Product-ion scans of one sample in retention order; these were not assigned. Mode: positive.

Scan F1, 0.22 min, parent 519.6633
Short: [293.0833; 322.0510; 205.0884; 260.0469; 97.0272; 365.1043; 302.0540; 262.0347; 404.0845; 441.0910]
Medium: [168.0653; 186.0760; 126.0544; 366.1387; 280.0407; 374.1045; 219.0160; 284.0746; 276.0796; 177.0063; 158.9964; 189.0077; 381.0688; 237.0289; 357.1068; 170.9961; 212.0523; 297.0493; 144.0665; 139.0582]
Tall: [279.0386; 138.0554; 321.0490; 204.0857; 261.0276; 447.1346]

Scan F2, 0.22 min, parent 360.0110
Short: [173.0273; 344.0866; 209.0480; 297.0502; 98.9754; 213.0040; 231.0183; 128.0214; 140.0239]
Medium: [182.0341; 272.0659; 261.0288; 219.0177; 321.0494; 263.0600; 237.0274; 170.0340; 201.0070; 97.0295; 189.0069; 161.0289; 281.0696; 353.0933; 158.9965; 170.9966; 155.0286; 152.0237; 143.0034; 177.0070; 153.0312; 127.0387; 146.0242; 182.9971]
Tall: [191.0392; 279.0395; 200.0446]

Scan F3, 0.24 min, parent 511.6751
Short: [367.1152; 347.0953; 185.0432; 138.0541; 305.0825; 493.1560; 204.0862; 168.0683; 203.0553]
Medium: [366.1105; 331.0991]
Tall: [365.1066]

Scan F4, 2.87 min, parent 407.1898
Medium: [349.1819; 361.3172]
Tall: [407.1888]

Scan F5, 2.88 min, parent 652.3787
Short: [438.2485]
Medium: [215.1371; 553.3109; 410.2569; 322.1301]
Tall: [652.3771]

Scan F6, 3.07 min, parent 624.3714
Short: [477.9882; 558.0175; 475.9932; 393.9713; 455.9879; 413.9789; 541.0101; 415.9710]
Medium: [540.0068]
Tall: [622.0291]

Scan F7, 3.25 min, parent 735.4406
Short: [551.3190; 227.1001; 440.2405; 310.1750; 282.1919; 228.1015; 492.3201; 280.2014; 324.1664]
Medium: [323.1758; 735.4384; 341.1828; 226.1178; 298.2146; 211.1387; 620.3802; 644.0070; 195.1158; 342.1887; 101.0723; 395.2635]
Tall: [438.2354; 439.2375]

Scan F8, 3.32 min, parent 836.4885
Short: [226.1183; 215.1392; 721.4217; 227.1030; 551.3183; 383.2292; 722.4254; 187.1447; 440.2407; 496.3244; 371.2655; 468.3162; 305.1681; 399.2558; 324.1741; 436.2515; 478.3075; 497.3122; 552.3181; 421.2086; 295.1727; 195.1122; 212.1412; 287.1796; 439.1817; 199.1080; 228.1109; 439.1445; 188.1467; 440.2046]
Medium: [439.2361; 323.1709; 836.4899; 286.1753; 341.1832]
Tall: [438.2358]

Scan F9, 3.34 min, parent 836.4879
Short: [341.1833; 721.4266; 440.2415; 187.1450; 722.4268; 421.2073; 399.2706; 227.1030; 201.1261; 295.1817; 287.1812; 478.2999; 342.1842; 341.1448]
Medium: [439.2382; 286.1774; 323.1718; 836.4952; 215.1397; 496.3256; 551.3153; 226.1151]
Tall: [438.2345]

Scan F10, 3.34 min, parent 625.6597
Short: [393.9678; 475.9939; 413.9758; 455.9889; 415.9723; 559.0168; 351.9628; 331.9530; 478.9911; 289.9439; 621.9183; 476.9955; 542.0117; 457.9871; 329.9563]
Medium: [624.0324; 540.0054; 477.9879; 558.0151; 541.0071]
Tall: [622.0285; 623.0311]

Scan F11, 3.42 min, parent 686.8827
Medium: [413.7326; 448.2314; 456.2765; 252.1092; 205.1182; 202.1182; 365.7073; 110.0717; 470.2737; 231.1160; 615.3599; 414.2338; 415.2541; 334.1863; 379.1727; 420.2356; 519.2681; 513.7911; 308.1851; 478.3074; 456.7797; 666.3555; 587.3657; 470.7758; 573.3334; 212.1035; 74.0610]
Tall: [230.1133; 119.0811; 183.1494; 365.2055; 572.3289; 211.1444; 282.1818; 195.0769; 572.8305]

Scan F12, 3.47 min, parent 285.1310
Medium: [201.0553; 135.0459; 171.0442]
Tall: [285.1307]

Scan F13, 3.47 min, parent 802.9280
Short: [231.0977; 555.3153; 598.2963; 470.2482; 339.2050; 413.2141; 453.2155; 726.3566; 347.1819; 780.4194; 257.1265; 101.0699; 437.2550; 727.3643; 388.1631; 322.1775; 710.3360; 115.0855; 323.1710; 408.2617; 574.2963; 399.2200]
Medium: [346.1807; 198.1241; 328.1506; 183.1480; 327.1689; 248.1235; 436.2545; 230.1130; 377.2202; 227.1215; 709.3356; 581.2831]
Tall: [345.1769; 226.1190]

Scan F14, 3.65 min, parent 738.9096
Medium: [584.8101; 310.2144; 340.1877; 198.1249; 227.1046; 600.2719; 197.1293; 169.1339; 699.3348; 115.0849; 212.1455; 245.1680; 565.3010; 129.1019; 70.0667; 535.3303; 226.1580; 343.2375; 601.2729; 184.1555; 452.2104; 682.3707; 585.3132; 603.3199; 261.0939; 147.1154; 407.2672; 438.2314; 536.3339; 633.8378]
Tall: [738.9123; 211.1437; 244.1666; 226.1178; 584.3077; 183.1493]

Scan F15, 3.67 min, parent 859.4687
Short: [711.3831; 183.1507; 211.1445; 698.3748; 781.4313; 231.0971; 839.4471; 227.1209; 230.1106; 452.2883; 583.3298; 599.2987; 199.1428; 437.2632; 487.2359; 115.0859; 356.1916; 408.2629; 840.4402; 323.1718; 556.3168; 342.1863]
Medium: [346.1800; 436.2563; 697.3694; 780.4275; 248.1231; 327.1674; 555.3148; 328.1498; 198.1235; 598.3049; 470.2443; 242.1491]
Tall: [345.1782; 226.1178]

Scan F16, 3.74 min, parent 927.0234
Short: [440.2438; 792.4437; 551.3202; 624.3713; 511.2895; 324.1745; 257.1232; 437.2602; 227.1055; 581.3036; 295.1781; 327.1684; 721.4256; 408.2621; 195.1138; 606.8399; 244.1277; 564.2785; 338.1808; 212.1387; 198.1245; 305.1631; 834.5148; 625.3744; 763.4428; 101.0717; 651.8656; 651.3636]
Medium: [439.2381; 323.1716; 226.1188; 436.2564; 791.4422; 341.1824; 356.1933]
Tall: [438.2348]

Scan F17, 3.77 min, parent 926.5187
Short: [440.2402; 257.1245; 624.3754; 792.4393; 295.1758; 227.1069; 581.3049; 551.3188; 511.2852; 408.2593; 437.2569; 793.4523; 198.1243; 338.1844; 564.2753; 834.5137; 342.1837; 327.1689; 339.1671; 305.1610; 240.0970; 115.0875; 552.3209; 535.3259; 239.1130; 651.8671; 101.0720]
Medium: [439.2389; 323.1721; 226.1189; 436.2557; 341.1820; 791.4395; 356.1929; 324.1743]
Tall: [438.2358]

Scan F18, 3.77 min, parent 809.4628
Short: [147.0770; 129.1045; 644.0137; 130.0656; 159.0893; 227.1800; 550.3346]
Medium: [355.1685; 373.1898; 227.1216; 256.1093; 198.1235; 199.1438; 648.4422; 171.1489; 115.0881; 622.8669; 183.1492; 275.1315; 169.1334; 257.1211; 623.8740; 226.1549; 325.1915; 323.1725; 374.1854; 356.1594; 623.3582; 438.3108; 228.1312; 551.3196; 211.1479; 436.2623; 663.4247]
Tall: [372.1888; 226.1187]

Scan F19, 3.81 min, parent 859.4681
Short: [807.4169; 132.1004]
Medium: [459.2650; 825.4246; 327.1682; 438.2332; 436.2570; 227.1202; 440.2529; 826.4206; 198.1252; 709.3365; 377.2225; 361.2089; 598.2978; 441.2317; 726.3614; 229.1530; 669.3981; 581.2839; 668.4025; 808.3994; 437.2720; 453.2164; 363.6927; 460.2732; 115.0869; 339.2055; 388.1698; 697.3666; 233.1507; 294.1779; 328.1863; 663.3821]
Tall: [458.2612; 226.1192]

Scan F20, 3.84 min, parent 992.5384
Short: [227.1223; 260.1053; 342.1870; 408.2622; 551.3142; 923.4877; 389.1787; 624.3732; 212.1374; 440.2422; 716.8835; 717.3966]
Medium: [439.2357; 487.2356; 436.2560; 341.1790; 388.1673; 323.1729; 226.1198; 922.4830; 324.1757]
Tall: [438.2357]

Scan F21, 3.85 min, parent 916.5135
Short: [227.1218; 598.3029; 183.1495; 781.4285; 696.4126; 230.1140; 698.3740; 347.1834; 470.2458; 824.4719; 556.3181; 231.0996; 565.3712; 437.2614; 408.2622; 211.1447; 115.0866; 199.1803; 339.2030; 101.0711; 227.1765; 599.3080; 323.1705; 356.2386]
Medium: [226.1195; 346.1806; 780.4268; 555.3143; 436.2557; 328.1517; 327.1673; 355.2344; 697.3734; 248.1252; 198.1245]
Tall: [345.1779]

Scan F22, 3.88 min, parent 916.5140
Short: [355.2371; 227.1219; 408.2632; 183.1490; 598.3038; 696.4122; 230.1144; 781.4323; 470.2453; 437.2571; 698.3726; 231.0991; 565.3713; 347.1805; 115.0883; 439.2338; 323.1755; 101.0712; 556.3155; 199.1805; 211.1423; 624.3756; 895.9695; 356.1925]
Medium: [346.1810; 436.2572; 438.2354; 327.1671; 328.1522; 697.3746; 555.3141; 780.4237; 198.1238; 248.1250]
Tall: [345.1780; 226.1193]

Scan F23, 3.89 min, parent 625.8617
Short: [552.3143; 226.1191; 339.2020; 211.1440; 477.9898; 475.9930; 559.0223; 558.0146; 279.1357; 388.7348; 355.1801; 234.1316; 478.9925; 183.1492; 454.2509; 455.9865; 425.2495; 393.9722; 415.9746; 549.3409; 553.3160; 136.0745; 413.9726; 70.0652; 456.9919]
Medium: [624.0340; 233.1290; 116.0702; 354.1780; 541.0088; 453.2479; 261.1229; 540.0066; 376.1890]
Tall: [623.0322; 622.0298]

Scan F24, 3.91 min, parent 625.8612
Short: [116.0708; 233.1279; 477.9897; 453.2487; 226.1192; 354.1764; 558.0182; 261.1233; 478.9908; 455.9856; 413.9801; 559.0234; 475.9968; 393.9678; 552.3127; 331.9537; 376.1882; 542.0104; 415.9739; 394.9762; 289.9411; 454.2521; 476.9977; 211.1419; 456.9912; 339.2011; 373.9624]
Medium: [624.0329; 540.0073; 541.0072]
Tall: [623.0322; 622.0292]

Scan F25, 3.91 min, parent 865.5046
Short: [301.1745; 187.0860; 388.2067; 583.3281; 636.2977; 622.8729; 325.2263; 776.4692; 649.4538]
Medium: [300.1723; 369.1918; 468.2630; 373.1915; 387.2055; 355.1554; 663.4177; 865.4918; 198.1247; 582.3281; 272.1774; 226.1559; 275.1344; 370.1967; 141.1020; 130.0636; 550.3413; 258.1118; 469.2670; 70.0654; 486.2752; 257.1254; 227.1246; 623.3740; 270.1443]
Tall: [372.1885; 226.1185]

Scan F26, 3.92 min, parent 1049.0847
Short: [1035.5660; 601.3277; 440.2410; 551.3204; 324.1754; 1036.5671; 511.2870; 624.3754; 373.1918; 572.3233; 257.1250; 487.2314; 295.1746; 227.1005; 825.4414; 356.1900; 946.5391; 437.2525; 342.1864; 1037.5751; 834.5099; 305.1602; 947.5410; 826.4362; 625.3624; 388.1651; 602.3221; 583.2952]
Medium: [439.2364; 323.1711; 600.3166; 436.2559; 226.1181; 341.1833; 501.2516]
Tall: [438.2351]

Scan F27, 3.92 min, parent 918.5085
Short: [625.3773; 227.1167; 437.2596; 453.2459; 834.5099; 198.1245; 324.1736; 212.1408; 551.3198; 115.0870; 721.4238; 240.0972; 345.1803; 295.1777; 473.7736; 565.2791; 512.2913; 775.4155; 327.1682; 661.3258; 596.3771; 342.1862; 311.1709]
Medium: [323.1720; 439.2399; 436.2551; 624.3715; 341.1829; 564.2780; 511.2857; 408.2610; 440.2444; 774.4142; 339.1680]
Tall: [438.2355; 226.1189]

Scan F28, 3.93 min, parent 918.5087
Short: [437.2585; 625.3768; 834.5095; 240.0992; 453.2465; 198.1251; 324.1750; 327.1653; 721.4292; 551.3190; 115.0860; 295.1762; 775.4182; 311.1731; 183.1485; 565.2831; 835.5098; 473.7729; 305.1613; 596.3797; 342.1871]
Medium: [436.2563; 439.2391; 323.1725; 341.1838; 624.3729; 564.2772; 511.2877; 440.2464; 408.2620; 774.4153; 227.1062; 339.1690; 345.1793]
Tall: [438.2360; 226.1193]

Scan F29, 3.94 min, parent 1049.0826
Short: [440.2397; 243.1085; 501.2493; 572.3256; 1036.5793; 601.3235; 551.3195; 485.2309; 372.1509; 324.1768; 826.4409; 438.1612; 295.1750; 227.1039; 862.4691; 373.1890; 946.5532; 825.4366; 511.2882; 624.3678; 390.2125; 356.1957; 101.0729; 257.1264; 298.1768; 783.4072; 785.9590; 437.2669]
Medium: [439.2379; 323.1715; 600.3179; 226.1186; 341.1836; 436.2577; 1035.5624]
Tall: [438.2365]

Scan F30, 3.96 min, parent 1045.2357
Medium: [783.4127; 439.2410; 644.8380; 687.3810; 701.3768; 280.1665; 415.2555; 572.8340; 197.1299; 729.4008; 645.3391; 711.4062; 298.1790; 863.4830; 230.1145; 996.0253; 783.9139; 880.9771; 169.1338; 701.8824; 1045.2365; 995.5257; 323.1736; 132.0767; 408.2231]
Tall: [438.2354; 372.1524; 243.1094; 485.2366; 572.3317; 784.9432; 426.2350; 862.4794; 598.3227; 782.9105; 785.4480]

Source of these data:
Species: Homo sapiens
Instrument: maXis
Preparation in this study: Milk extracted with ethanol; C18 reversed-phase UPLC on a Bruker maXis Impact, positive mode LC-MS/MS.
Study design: Human breast milk from mothers of late preterm infants was profiled by untargeted metabolomics.
This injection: extract: ethanol; method: C18 RP-UPLC, positive mode, Bruker maXis Impact; material: breast milk; clinical group: healthy
Keywords: SEED, untargeted metabolomics, human breast milk
